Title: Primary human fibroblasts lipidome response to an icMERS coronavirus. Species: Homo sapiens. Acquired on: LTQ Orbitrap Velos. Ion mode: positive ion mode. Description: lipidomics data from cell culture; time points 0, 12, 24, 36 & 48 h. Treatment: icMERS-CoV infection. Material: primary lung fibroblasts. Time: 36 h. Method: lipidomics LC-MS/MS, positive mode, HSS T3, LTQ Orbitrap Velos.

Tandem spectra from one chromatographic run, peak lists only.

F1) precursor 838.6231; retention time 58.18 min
[184.0240, 100]
[184.9970, 24]
[186.0321, 9]
[262.0375, 4]
[391.2652, 11]
[653.6976, 15]
[715.5625, 28]
[756.6951, 3]
[779.8129, 4]
[791.7327, 6]

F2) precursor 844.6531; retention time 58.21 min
[184.1192, 6]
[659.7598, 90]
[682.8633, 5]
[785.7655, 11]
[786.7976, 100]

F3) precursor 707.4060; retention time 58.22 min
[184.0406, 71]
[185.0424, 7]
[322.0167, 38]
[333.3562, 27]
[351.3859, 100]
[688.7161, 5]
[690.3260, 50]

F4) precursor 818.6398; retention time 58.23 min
[184.0600, 31]
[504.5319, 9]
[505.4105, 3]
[633.7050, 100]
[677.4933, 28]
[695.5887, 3]
[759.6870, 19]
[760.6939, 30]
[775.7817, 12]

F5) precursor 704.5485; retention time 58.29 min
[184.0735, 100]
[185.0768, 6]
[313.2745, 4]
[314.2770, 7]
[315.2802, 3]
[339.2895, 28]
[340.2929, 54]
[341.2960, 32]
[364.2607, 4]
[365.2647, 7]
[366.2687, 5]

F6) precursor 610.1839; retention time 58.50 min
[149.0451, 16]
[221.0847, 29]
[239.0953, 11]
[266.9994, 7]
[281.0515, 17]
[285.0100, 25]
[299.0621, 16]
[344.9771, 4]
[355.0705, 100]
[400.9851, 14]
[415.0373, 10]
[418.9958, 6]

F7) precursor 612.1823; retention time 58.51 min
[149.0450, 24]
[221.0846, 33]
[222.0853, 9]
[223.0812, 14]
[239.0952, 13]
[266.9990, 8]
[281.0514, 17]
[283.0484, 12]
[285.0098, 22]
[286.0099, 11]
[287.0071, 17]
[299.0620, 15]
[301.0592, 12]
[355.0705, 65]
[356.0709, 41]
[357.0680, 100]
[402.9832, 18]
[417.0357, 12]

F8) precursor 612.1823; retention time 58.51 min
[221.1232, 3]
[281.1283, 4]
[283.0815, 3]
[355.1485, 60]
[356.1750, 40]
[357.1415, 100]
[373.2477, 6]
[579.1399, 8]
[595.1396, 5]

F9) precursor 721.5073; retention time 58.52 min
[124.9998, 6]
[146.9819, 11]
[184.0735, 100]
[185.0768, 21]
[186.0786, 7]
[266.2853, 3]
[495.2627, 16]
[551.3329, 6]

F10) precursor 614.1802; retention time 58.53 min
[149.0450, 20]
[151.0416, 10]
[221.0844, 25]
[222.0851, 13]
[223.0810, 26]
[239.0951, 11]
[283.0485, 18]
[285.0094, 15]
[286.0097, 10]
[287.0066, 26]
[301.0590, 17]
[355.0703, 22]
[356.0705, 32]
[357.0676, 100]
[358.0677, 52]
[359.0658, 54]
[402.9837, 11]
[404.9806, 12]

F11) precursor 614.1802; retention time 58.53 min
[223.1277, 4]
[283.0902, 4]
[355.1476, 20]
[356.1581, 30]
[357.1352, 100]
[358.1362, 50]
[359.1495, 62]
[373.2498, 4]
[375.1448, 4]
[581.2112, 10]
[597.1723, 6]

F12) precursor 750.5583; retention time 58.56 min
[120.9663, 7]
[146.9818, 6]
[164.0081, 23]
[184.0734, 100]
[185.0769, 27]
[186.0779, 9]
[305.2822, 4]
[359.2594, 4]
[361.2761, 7]
[387.2892, 16]
[441.2387, 6]
[551.3361, 3]
[587.5411, 7]
[609.5211, 11]
[626.5167, 5]
[707.4992, 34]

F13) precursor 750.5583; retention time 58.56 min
[184.0589, 81]
[185.0603, 15]
[186.0662, 5]
[359.3298, 5]
[361.4432, 7]
[364.3863, 45]
[387.4275, 16]
[390.3725, 37]
[392.3973, 13]
[412.3896, 5]
[587.8876, 4]
[609.7446, 12]
[625.7048, 41]
[626.6660, 37]
[627.6651, 6]
[663.5958, 20]
[707.6816, 100]
[732.6818, 15]

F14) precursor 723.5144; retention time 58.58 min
[577.6573, 8]
[599.6632, 100]
[663.5889, 17]
[664.6125, 40]
[704.9598, 4]

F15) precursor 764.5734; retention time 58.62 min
[102.1276, 100]
[184.0735, 26]
[185.0769, 9]
[186.0778, 9]
[236.2369, 3]
[264.2686, 13]
[387.2890, 5]

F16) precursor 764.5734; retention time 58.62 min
[184.0244, 85]
[185.0582, 38]
[186.0326, 35]
[187.0639, 5]
[264.2737, 42]
[378.3436, 100]
[387.3447, 35]
[392.4105, 5]
[406.3754, 5]
[579.7430, 11]
[584.6908, 75]
[586.7867, 13]
[602.6858, 22]
[623.7068, 9]
[663.6678, 7]
[664.5782, 10]
[665.6309, 8]
[746.7635, 22]

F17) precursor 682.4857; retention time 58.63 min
[245.1902, 4]
[283.3425, 6]
[342.1734, 6]
[423.5197, 5]
[441.3805, 9]
[442.4736, 4]
[470.8987, 6]
[535.5726, 7]
[537.5926, 8]
[562.7521, 12]
[564.6184, 4]
[584.6956, 33]
[587.3260, 5]
[599.9144, 4]
[608.9404, 5]
[632.2643, 5]
[664.6958, 40]
[665.6442, 100]

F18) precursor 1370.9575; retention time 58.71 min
[505.5536, 6]
[619.2842, 14]
[681.4805, 13]
[786.8558, 100]
[787.8032, 63]
[841.4694, 30]
[1006.0503, 13]
[1080.8010, 13]
[1235.2062, 9]
[1290.6833, 27]
[1340.8680, 4]
[1352.8960, 28]
[1353.6611, 33]
[1354.3060, 37]
[1370.9717, 16]

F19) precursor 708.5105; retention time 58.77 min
[184.0732, 6]
[439.2041, 3]
[440.2069, 5]
[495.2652, 30]
[496.2687, 56]
[551.3277, 30]
[552.3321, 100]
[607.3922, 10]
[608.3946, 59]
[664.4575, 12]

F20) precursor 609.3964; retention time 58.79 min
[282.2793, 4]
[343.3316, 3]
[371.3643, 3]
[440.2072, 9]
[441.2100, 13]
[495.2674, 6]
[496.2698, 49]
[497.2726, 100]
[552.3318, 10]
[553.3358, 55]
[609.3983, 9]

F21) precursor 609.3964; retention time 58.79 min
[355.0721, 13]
[496.4016, 5]
[497.3413, 9]
[552.5281, 28]
[553.4231, 100]
[591.6401, 6]

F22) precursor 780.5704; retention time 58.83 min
[95.0852, 6]
[121.1010, 4]
[146.9818, 6]
[184.0733, 92]
[294.3147, 4]
[295.3190, 4]
[387.2892, 51]
[388.2924, 100]
[389.2958, 67]
[390.3073, 4]
[392.2917, 11]
[393.2958, 15]
[394.2990, 6]
[416.3243, 6]
[597.4826, 10]
[639.5714, 12]
[721.4677, 6]
[780.5661, 4]

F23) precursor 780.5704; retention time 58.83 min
[364.3025, 6]
[365.3229, 7]
[387.3346, 21]
[388.3489, 40]
[389.3369, 26]
[390.3629, 7]
[391.3548, 7]
[392.3655, 72]
[393.3516, 100]
[394.3414, 42]
[418.4045, 5]
[419.4368, 7]
[420.4250, 4]
[638.6979, 6]
[639.6774, 59]
[721.7106, 11]
[761.6808, 8]
[762.6870, 27]

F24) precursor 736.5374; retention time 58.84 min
[184.0733, 100]
[185.0768, 24]
[186.0778, 10]
[294.3154, 16]
[295.3186, 18]
[296.3214, 4]

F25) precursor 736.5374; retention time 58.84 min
[184.0156, 100]
[185.0288, 23]
[186.0095, 8]
[294.2996, 19]
[295.3209, 21]
[296.3707, 4]
[663.5143, 21]

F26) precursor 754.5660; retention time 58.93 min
[361.3440, 17]
[362.3674, 27]
[363.3554, 16]
[392.4058, 73]
[393.3892, 100]
[394.3636, 53]
[613.6525, 26]
[695.6317, 11]
[735.6368, 9]
[736.6976, 26]

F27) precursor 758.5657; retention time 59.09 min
[184.0620, 100]
[617.6702, 51]
[659.6910, 6]
[660.6762, 5]
[698.6187, 12]
[699.6202, 6]

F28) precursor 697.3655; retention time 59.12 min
[305.3155, 21]
[323.3367, 100]
[340.0795, 29]
[678.5198, 3]
[680.2880, 73]

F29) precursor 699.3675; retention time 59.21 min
[305.3532, 13]
[323.3598, 83]
[325.3895, 36]
[340.1795, 15]
[341.1847, 12]
[342.0858, 22]
[680.8837, 10]
[682.3135, 100]

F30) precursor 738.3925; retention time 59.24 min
[184.0145, 14]
[185.0105, 6]
[186.1000, 7]
[361.3560, 27]
[378.2842, 87]
[400.4711, 6]
[533.2621, 5]
[558.7130, 4]
[597.7960, 8]
[613.6411, 11]
[614.6368, 60]
[640.6599, 7]
[679.5363, 31]
[695.5834, 100]
[696.2817, 4]
[703.7025, 3]
[719.7293, 4]
[720.7665, 25]
